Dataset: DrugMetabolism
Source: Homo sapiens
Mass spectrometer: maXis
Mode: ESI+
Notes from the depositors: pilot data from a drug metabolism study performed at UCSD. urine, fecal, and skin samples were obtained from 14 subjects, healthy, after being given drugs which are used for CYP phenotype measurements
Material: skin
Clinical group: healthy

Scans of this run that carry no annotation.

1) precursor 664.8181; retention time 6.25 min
dominant: 662.361, 661.358, 175.132, 117.088, 108.083
intermediate: 662.473, 582.476, 581.468, 234.175, 233.172, 224.173, 204.154, 166.129, 157.121, 137.104, 101.090
minor: 661.455, 425.322

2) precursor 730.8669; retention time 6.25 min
dominant: 648.474, 647.468, 233.176, 175.131, 117.087
intermediate: 621.419, 505.332, 447.292, 244.165, 224.169, 215.147, 195.145, 186.122, 166.126, 137.102, 115.072, 108.082, 87.040

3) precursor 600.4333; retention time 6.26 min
dominant: 214.155, 185.131, 173.152, 115.107, 81.026
intermediate: 272.197, 243.175, 231.195, 117.088, 116.112
minor: 371.239, 369.258, 289.234, 233.174, 232.198, 175.132, 115.072, 101.089

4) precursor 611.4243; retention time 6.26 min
dominant: 611.424
minor: 609.488, 609.441, 608.505, 608.446, 558.963, 423.358, 284.267, 267.161, 251.119, 231.191, 214.150, 209.151, 185.132, 173.156, 115.109, 115.070, 81.026

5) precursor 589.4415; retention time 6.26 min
dominant: 175.131, 173.151, 117.088, 115.108
intermediate: 586.052, 233.171
minor: 587.445, 558.033, 411.361, 310.303, 291.217, 234.173, 207.135, 177.129, 176.139, 174.156, 137.105, 99.061

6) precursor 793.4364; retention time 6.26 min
dominant: 793.436
minor: 789.543, 714.554, 692.496, 673.518, 673.481, 407.298, 309.239, 291.218, 262.190, 233.177, 204.149, 186.126, 177.113, 175.129, 166.123, 137.104, 117.088

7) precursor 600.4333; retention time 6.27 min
dominant: 214.155, 173.152, 115.108, 81.026
intermediate: 243.175, 233.172, 231.196, 185.132, 175.134, 117.087, 101.092
minor: 430.289, 371.243, 311.214, 289.234, 272.197, 215.160, 99.074

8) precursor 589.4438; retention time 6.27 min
dominant: 233.175, 175.132, 117.087, 115.107
intermediate: 586.044, 234.174, 173.153
minor: 558.016, 411.372, 349.259, 291.218, 231.194, 176.138, 174.149, 157.117, 118.091, 101.090, 99.076

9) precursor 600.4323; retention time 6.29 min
dominant: 214.153, 185.134, 173.151, 115.108, 81.026
intermediate: 243.177, 233.175, 231.195, 174.155, 117.088, 101.090
minor: 429.287, 427.300, 413.382, 371.240, 301.219, 272.193, 175.133

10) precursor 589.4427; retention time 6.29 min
dominant: 175.131, 117.087, 115.108
intermediate: 233.172, 173.151, 99.075
minor: 586.052, 558.017, 291.216, 203.164, 176.134, 145.130, 137.103, 135.109, 116.113, 115.072, 108.082, 101.090

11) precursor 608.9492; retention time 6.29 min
dominant: 608.949, 607.428, 605.481, 424.375, 214.153, 173.145, 117.089
intermediate: 607.339, 568.222, 503.356, 459.378, 367.144, 299.300, 244.161, 237.791, 116.110, 115.109, 79.060

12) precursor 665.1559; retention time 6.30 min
dominant: 663.544, 663.458, 175.129, 117.087, 108.082
intermediate: 608.393, 607.394, 551.332, 495.260, 337.113, 291.213, 262.196, 233.172, 166.126, 137.102, 115.072, 87.041
minor: 101.093

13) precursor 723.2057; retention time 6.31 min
dominant: 233.175, 175.130, 117.086
intermediate: 291.217, 204.153, 195.153, 166.125, 157.119, 137.104, 115.071, 108.082, 99.074, 87.039
minor: 663.456, 647.463, 176.134, 118.092, 101.090

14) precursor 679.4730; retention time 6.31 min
dominant: 365.136
intermediate: 366.137, 337.105
minor: 621.412, 603.437, 524.349, 505.333, 496.831, 496.328, 467.798, 447.307, 438.290, 380.247, 338.110, 325.218, 273.177, 247.830, 229.147

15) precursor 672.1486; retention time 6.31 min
dominant: 186.124, 175.131, 117.087, 108.081
intermediate: 447.287, 411.357, 389.267, 244.170, 233.172, 215.151, 196.138, 195.803, 195.150, 166.127, 157.119, 137.100, 99.075, 81.026

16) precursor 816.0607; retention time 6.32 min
dominant: 816.061
intermediate: 814.555, 735.526
minor: 813.588, 813.517, 813.083, 736.527, 634.578, 525.863, 525.342, 496.340, 467.316, 447.295, 409.767, 389.251, 337.106, 233.175, 175.128

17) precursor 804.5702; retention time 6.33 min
dominant: 563.378, 447.293, 302.213, 244.165, 233.174, 186.123, 175.131, 157.120, 117.088, 115.071
intermediate: 737.496, 679.456, 621.413, 505.334, 291.219, 273.187, 215.148, 99.077

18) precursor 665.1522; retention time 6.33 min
dominant: 663.460, 607.394, 551.328, 175.130, 117.087
intermediate: 609.392, 608.393, 496.272, 495.266, 439.213, 233.175, 115.073, 108.081, 101.092, 99.076
minor: 661.469, 552.331, 137.104

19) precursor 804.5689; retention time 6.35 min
dominant: 186.123, 117.088
intermediate: 738.507, 679.454, 622.423, 621.414, 563.380, 505.337, 447.290, 389.255, 302.206, 273.187, 244.164, 233.175, 175.130, 157.102, 115.073, 99.075

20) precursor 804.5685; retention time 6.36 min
dominant: 302.206, 273.186, 244.165, 215.143, 186.122, 175.130, 117.087
intermediate: 679.457, 621.417, 563.377, 505.332, 447.294, 389.251, 331.224, 233.175, 157.119, 115.071, 99.075

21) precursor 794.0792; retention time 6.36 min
dominant: 233.174, 175.131, 117.087
intermediate: 349.261, 291.217, 262.194, 204.153, 195.146, 166.126, 157.120, 137.104, 115.072, 108.082, 99.077, 87.039
minor: 291.719, 176.135, 145.121

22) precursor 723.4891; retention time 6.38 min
dominant: 663.453, 607.391
intermediate: 685.435, 664.458, 608.393, 551.329, 495.266, 175.131, 117.087
minor: 686.436, 665.462, 552.333, 496.267, 439.205, 383.139, 233.176, 115.071, 108.081

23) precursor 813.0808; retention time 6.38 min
dominant: 813.081, 175.130, 117.085
intermediate: 795.541, 679.463, 677.439, 653.581, 621.421, 563.381, 554.366, 505.342, 495.826, 380.250, 273.189, 244.164, 233.174, 186.124, 157.119

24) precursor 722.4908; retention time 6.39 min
dominant: 663.452, 607.391
intermediate: 685.435, 664.458, 608.394, 552.332, 551.330, 495.266, 175.131, 117.087
minor: 665.465, 496.276, 439.205, 383.141, 233.174, 166.125, 137.103, 115.072

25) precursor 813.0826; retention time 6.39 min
dominant: 813.082
intermediate: 737.498, 652.587, 563.382, 505.334, 447.300, 380.251, 302.211, 273.188, 186.123, 175.131, 101.091
minor: 795.577, 738.500, 525.868, 351.238, 117.086, 99.074

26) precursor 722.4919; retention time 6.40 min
dominant: 663.455
intermediate: 664.457, 607.391, 551.329, 117.087
minor: 685.437, 665.464, 608.396, 552.331, 496.270, 495.266, 233.173, 175.132, 166.126, 137.103, 115.073, 108.082, 99.076

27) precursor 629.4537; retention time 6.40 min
dominant: 627.477, 214.153, 173.150, 117.087, 115.109
intermediate: 411.361, 301.219, 272.196, 243.177, 185.135, 175.131, 116.115, 81.027
minor: 505.375, 503.352, 249.207, 233.171, 174.157

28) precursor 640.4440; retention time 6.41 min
dominant: 640.446
minor: 638.537, 638.470, 637.964, 637.529, 630.481, 598.806, 446.453, 411.373, 330.235, 272.201, 244.168, 224.098, 215.149, 173.153, 149.057, 117.087, 113.128

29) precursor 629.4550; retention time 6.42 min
dominant: 214.155, 173.151, 115.109
intermediate: 627.486, 272.196, 243.175, 231.194, 185.133, 175.131, 174.154, 117.089, 81.026
minor: 445.310, 429.280, 371.242, 273.195, 249.206, 115.073

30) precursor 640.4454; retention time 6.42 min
dominant: 640.445
minor: 638.557, 638.512, 638.469, 638.022, 637.974, 637.532, 637.482, 637.415, 609.246, 552.366, 412.369, 411.363, 337.131, 325.196, 231.191, 185.129, 115.110

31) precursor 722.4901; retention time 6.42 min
dominant: 664.457, 663.453, 607.391
intermediate: 685.432, 608.396, 551.330, 495.265, 117.088
minor: 665.460, 552.332, 496.270, 439.204, 383.143, 233.174, 175.132, 157.120, 115.072, 108.080

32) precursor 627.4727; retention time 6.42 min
dominant: 624.035, 214.154, 185.133, 173.152, 115.107
intermediate: 625.038, 429.283, 387.273, 301.219, 289.236, 243.173, 233.173, 231.192, 175.133, 117.088, 81.027
minor: 623.040, 272.196

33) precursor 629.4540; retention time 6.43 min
dominant: 214.155, 185.132, 173.151, 115.108, 81.026
intermediate: 272.197, 243.176, 233.176, 231.195, 175.130, 117.088, 101.092
minor: 627.478, 503.353, 429.280, 371.243, 301.216, 174.150

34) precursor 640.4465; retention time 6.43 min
dominant: 640.446
minor: 638.608, 638.534, 638.460, 637.972, 637.595, 637.539, 588.382, 558.018, 337.108, 325.199, 277.182, 272.196, 243.172, 233.173, 214.155, 173.157, 115.107

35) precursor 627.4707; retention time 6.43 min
dominant: 624.033, 214.152, 173.152, 115.109
intermediate: 625.425, 272.199, 243.177, 233.175, 232.204, 231.196, 185.133, 117.088, 81.026
minor: 625.506, 487.319, 289.240, 255.154, 174.154

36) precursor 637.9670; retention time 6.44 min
dominant: 637.963, 635.458, 243.172
intermediate: 634.431, 629.950, 617.453, 504.856, 423.359, 347.274, 337.107, 325.198, 301.212, 297.259, 272.697, 259.171, 217.099, 211.091, 185.130

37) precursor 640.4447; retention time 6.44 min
dominant: 640.444
minor: 638.541, 638.470, 637.969, 637.530, 629.957, 629.443, 337.293, 337.108, 301.215, 243.176, 233.171, 217.109, 214.156, 174.158, 173.151, 115.110, 81.028

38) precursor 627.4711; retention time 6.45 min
dominant: 624.036, 243.176, 214.155, 173.152, 115.108
intermediate: 272.197, 233.174, 231.194, 185.132, 117.087, 81.025
minor: 627.472, 625.039, 487.325, 369.261, 175.131, 159.137, 101.092

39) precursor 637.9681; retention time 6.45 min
dominant: 337.104, 115.108
intermediate: 635.482, 617.454, 539.660, 330.245, 325.191, 272.697, 272.206, 243.174, 233.175, 217.106, 214.156, 211.096, 185.134, 173.150, 101.093, 81.028

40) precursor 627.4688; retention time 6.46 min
dominant: 624.033, 214.154, 185.132, 173.151, 115.108
intermediate: 625.030, 272.197, 243.176, 233.174, 231.194, 174.154, 117.087, 81.025
minor: 625.426, 369.257, 289.234, 175.131, 101.092

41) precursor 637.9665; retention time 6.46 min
dominant: 337.107, 301.215, 272.194, 173.150, 115.107
intermediate: 635.466, 635.412, 526.506, 429.278, 380.260, 353.236, 330.240, 272.703, 217.102, 214.155, 166.132, 157.109, 115.067

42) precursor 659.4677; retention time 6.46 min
dominant: 607.392, 551.328, 495.265
intermediate: 439.203
minor: 657.458, 608.396, 496.264, 412.362, 383.152, 339.363, 328.081, 309.281, 251.052, 214.152, 175.130, 173.149, 117.085, 108.081

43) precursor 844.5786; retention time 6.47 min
dominant: 844.580
minor: 842.660, 842.589, 842.097, 841.641, 841.600, 841.542, 737.512, 663.468, 521.943, 517.692, 505.342, 345.048, 342.986, 311.205, 291.218, 223.160, 127.034

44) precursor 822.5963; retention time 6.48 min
dominant: 175.130, 117.089
intermediate: 820.572, 367.273, 349.259, 320.236, 291.211, 262.196, 233.173, 195.144, 166.121, 159.137, 115.073, 108.081, 101.092
minor: 657.463, 173.151, 155.111

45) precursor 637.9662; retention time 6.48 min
dominant: 637.965, 243.170
intermediate: 635.474, 635.438, 472.217, 337.095, 326.199, 325.201, 312.233, 310.311, 287.944, 272.191, 231.193, 217.102, 185.133, 115.101, 101.091, 99.072

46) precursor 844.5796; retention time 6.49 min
dominant: 844.580
minor: 842.675, 842.617, 842.556, 842.104, 841.644, 841.586, 840.629, 677.473, 505.328, 466.305, 447.300, 389.262, 366.139, 197.234, 175.150, 117.087, 101.092

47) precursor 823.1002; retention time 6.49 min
dominant: 233.177, 175.131, 117.087
intermediate: 821.587, 821.228, 820.585, 425.324, 349.260, 291.215, 204.150, 166.127, 157.122, 137.103, 115.071, 108.083, 101.093, 99.078, 87.039

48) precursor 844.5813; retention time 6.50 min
dominant: 844.582
minor: 842.600, 842.109, 841.666, 841.625, 841.579, 841.098, 621.413, 505.334, 499.341, 331.228, 273.189, 235.158, 215.142, 175.132, 117.088, 108.083, 101.090

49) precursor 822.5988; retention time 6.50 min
dominant: 291.216, 233.173, 175.132, 137.104, 117.086, 108.082, 101.092
intermediate: 425.314, 367.275, 262.196, 204.153, 195.145, 166.125, 159.137, 157.119, 115.071, 99.076, 87.040

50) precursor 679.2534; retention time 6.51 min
dominant: 365.135
intermediate: 366.138, 337.105
minor: 677.483, 497.332, 496.834, 438.291, 409.263, 371.245, 367.141, 338.103, 267.189, 215.143, 117.086

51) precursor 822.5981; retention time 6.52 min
dominant: 233.174, 175.131, 137.104, 117.087
intermediate: 367.269, 320.242, 291.218, 289.204, 263.198, 262.194, 204.154, 166.126, 157.120, 115.071, 108.082, 101.092, 99.075, 87.041

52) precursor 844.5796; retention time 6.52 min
dominant: 844.581
minor: 842.606, 842.101, 841.585, 841.094, 840.657, 795.544, 738.519, 737.506, 679.460, 621.426, 563.375, 505.340, 389.252, 331.236, 244.165, 233.177, 186.122

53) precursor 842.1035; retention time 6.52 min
dominant: 839.616, 619.402, 447.300, 244.166, 186.123, 175.131
intermediate: 839.674, 829.705, 738.495, 563.376, 505.347, 389.256, 365.137, 313.198, 302.208, 215.143, 157.100, 117.085

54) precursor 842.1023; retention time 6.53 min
dominant: 842.105
intermediate: 839.653, 839.568, 834.098, 795.549, 737.497, 564.386, 563.376, 506.344, 505.340, 389.272, 273.183, 233.174, 215.141, 186.123, 157.113, 117.089, 115.073

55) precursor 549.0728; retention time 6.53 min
dominant: 175.134, 117.088, 108.082, 99.075
intermediate: 547.401, 425.330, 338.106, 337.084, 323.161, 298.352, 291.218, 233.173, 233.078, 204.153, 157.122, 155.073, 137.107, 79.060

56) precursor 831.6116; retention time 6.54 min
dominant: 830.054, 829.560, 679.460, 505.335, 447.293, 273.186, 244.166, 215.144, 186.123, 175.132, 117.088
intermediate: 795.545, 737.501, 621.416, 563.377, 389.253, 302.206, 157.120

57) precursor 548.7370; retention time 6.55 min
dominant: 175.130, 166.127, 137.104, 117.088, 108.082
intermediate: 489.825, 426.312, 349.255, 337.105, 309.220, 298.347, 233.179, 176.133, 173.119, 115.070, 100.078, 87.040
minor: 127.032

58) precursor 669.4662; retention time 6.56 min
dominant: 669.466
minor: 667.542, 666.960, 666.528, 447.294, 412.358, 365.143, 362.330, 301.215, 231.199, 215.150, 175.131, 117.087, 113.049, 108.081, 101.092, 99.078, 87.038

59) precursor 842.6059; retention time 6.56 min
dominant: 842.608
intermediate: 840.659, 840.141, 839.651, 795.550, 737.495, 680.462, 621.429, 563.375, 505.337, 447.295, 389.249, 360.750, 331.218, 302.207, 186.120, 175.134, 157.122

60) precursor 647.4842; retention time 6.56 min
dominant: 337.106
intermediate: 338.109, 175.131, 115.108
minor: 645.468, 416.237, 411.366, 349.251, 307.148, 257.159, 233.174, 215.150, 173.153, 159.134, 117.087, 115.071, 101.092, 101.072
